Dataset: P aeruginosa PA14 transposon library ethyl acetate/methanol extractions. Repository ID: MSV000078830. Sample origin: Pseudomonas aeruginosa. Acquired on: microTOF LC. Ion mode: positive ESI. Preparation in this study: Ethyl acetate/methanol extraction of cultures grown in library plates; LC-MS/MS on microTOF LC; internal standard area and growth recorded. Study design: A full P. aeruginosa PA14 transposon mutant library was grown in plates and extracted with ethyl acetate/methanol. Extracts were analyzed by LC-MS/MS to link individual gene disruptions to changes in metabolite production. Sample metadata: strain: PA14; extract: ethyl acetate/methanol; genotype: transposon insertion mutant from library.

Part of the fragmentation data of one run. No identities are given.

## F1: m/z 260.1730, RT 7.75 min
130.0634:244 146.0611:539 147.0797:142 148.0786:136 159.0558:165 162.0602:131 172.0755:221 175.0660:999 176.0715:318 186.0597:170 188.0822:290 189.0828:153 203.0935:153 214.1212:114

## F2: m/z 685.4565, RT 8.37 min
256.0400:543 390.3783:608 439.2008:500 440.2080:478 496.2267:412 497.2989:564 552.3283:456 553.3276:890 608.3864:999 609.3829:521 663.4251:977 670.9654:564 678.5483:651 681.6716:434 681.8466:478 682.4224:760 683.4146:869 683.5551:412

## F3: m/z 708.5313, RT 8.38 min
252.0475:58 311.2808:69 363.1765:66 383.1385:256 384.1373:82 409.9743:90 439.1954:438 440.1843:90 477.3062:95 483.2988:50 495.2585:999 496.2589:651 497.2704:55 551.3279:398 552.3203:306 553.3174:82 558.7732:129 569.1111:116 594.6165:76 607.3806:683 608.3840:148 609.3982:142 621.1414:79 662.9655:66 663.4479:311 664.4531:185 665.4459:79 705.5087:69

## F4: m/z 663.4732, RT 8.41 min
327.0799:108 328.0739:40 363.1798:52 383.1355:430 384.1452:62 433.9595:54 438.0854:58 439.0598:76 439.1991:356 440.1998:130 441.1993:42 495.2594:999 495.8578:40 496.2608:294 498.2496:52 537.3631:52 551.3240:839 551.6260:48 552.3237:276 553.3212:82 607.3858:516 608.3917:116 610.3881:66

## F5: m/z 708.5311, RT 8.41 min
307.1124:48 364.1863:39 383.1354:120 384.1374:37 415.1150:37 437.2587:37 439.2015:452 440.2016:119 442.2174:63 493.9444:26 495.2593:999 496.2667:208 497.2737:72 551.3206:528 552.3239:219 553.3269:28 607.3807:626 607.5726:52 608.3856:269 609.3993:59 663.4436:380 664.4500:113 665.4863:48 702.2469:52

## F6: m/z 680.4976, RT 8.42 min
307.1124:58 327.0783:109 383.1447:179 384.1399:111 439.2014:717 440.2004:337 441.2127:36 493.5890:51 495.2579:999 495.8773:24 496.2621:350 497.2863:47 501.7306:40 538.3683:56 551.3198:645 552.3310:261 553.3339:70 607.3857:570 607.8553:36 608.3869:220 609.3899:79 663.4528:126 664.4553:137 677.4714:64

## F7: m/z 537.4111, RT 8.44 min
199.0430:956 235.2180:999 369.2160:956

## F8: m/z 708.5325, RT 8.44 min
307.0852:40 327.0869:36 383.1395:159 384.1215:39 412.1605:34 420.2354:40 439.2017:574 440.2011:210 442.1888:34 446.3565:41 463.1147:38 495.2625:999 496.2622:169 497.2681:88 551.3262:841 552.3307:252 553.3417:73 579.2247:36 582.4044:35 607.3911:978 608.3936:403 609.4028:94 610.4054:40 663.4473:388 664.4554:203 664.7591:38 665.4621:67 706.4608:36

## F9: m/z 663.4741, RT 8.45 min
147.1172:37 251.0581:56 327.0769:134 328.1021:75 364.1751:45 383.1382:324 384.1466:80 403.1138:69 436.7402:41 439.2029:999 440.2082:129 495.2662:712 496.2654:267 497.2913:54 537.3793:39 551.3242:785 552.3339:173 554.3253:45 565.1070:50 581.4819:76 594.1534:63 607.3844:324 608.3897:220 610.1534:41 661.4650:91

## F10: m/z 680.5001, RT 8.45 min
147.1172:42 221.1244:25 226.9534:32 307.1098:66 363.1708:83 364.1630:26 381.6521:58 383.1382:348 384.1386:35 439.2014:719 440.2044:181 493.3323:27 495.1089:27 495.2638:956 496.2648:169 497.2646:84 498.2685:36 551.3264:999 552.3286:350 553.3367:78 599.4319:53 607.3902:601 608.3970:312 609.3845:83 637.4052:55 663.4531:233 664.4492:188 665.4551:43

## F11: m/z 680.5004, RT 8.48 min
281.7353:29 288.0395:29 327.0795:25 363.1714:56 364.1758:24 383.1393:363 384.1582:37 439.2024:524 440.2051:110 495.2616:999 496.2672:265 497.2619:65 506.9861:23 551.3267:544 552.3270:318 553.3222:63 607.3907:810 608.3923:248 609.3917:57 621.3682:26 663.4531:304 664.4609:90

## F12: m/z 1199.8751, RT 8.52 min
537.3972:999 538.3992:294 539.3976:53 685.4409:142 686.4420:45

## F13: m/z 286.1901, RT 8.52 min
146.0685:500 147.0639:375 159.0715:359 175.0646:999 186.0523:968 188.0738:812 190.1531:453 201.0690:578 240.2410:359 270.2164:406 284.3231:484

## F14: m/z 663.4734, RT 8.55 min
307.1078:65 309.2294:44 363.1680:58 382.9998:42 383.1439:413 384.1446:56 417.2245:48 439.1990:680 440.2213:92 491.3520:90 495.2674:999 496.2698:275 497.2667:98 537.3898:44 538.3870:52 550.8369:60 551.3299:661 552.3345:106 553.3229:40 607.3975:217 608.0883:31 608.3850:81 661.5123:42 663.4693:29

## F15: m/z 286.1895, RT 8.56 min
106.0889:152 146.0607:148 147.0638:136 162.0549:119 168.0784:111 172.0766:99 175.0633:999 176.0710:107 186.0609:226 187.0806:107 188.0757:111 189.0710:119 198.0857:218 213.0866:189 283.2359:107 284.3419:78

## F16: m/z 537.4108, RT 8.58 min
265.1682:938 369.2030:999 391.1875:387

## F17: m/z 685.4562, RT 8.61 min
173.0811:762 339.1394:657 384.1351:631 385.1727:999 440.1982:631 497.2745:552 537.4103:526 539.3969:500 549.4904:631 597.3132:762
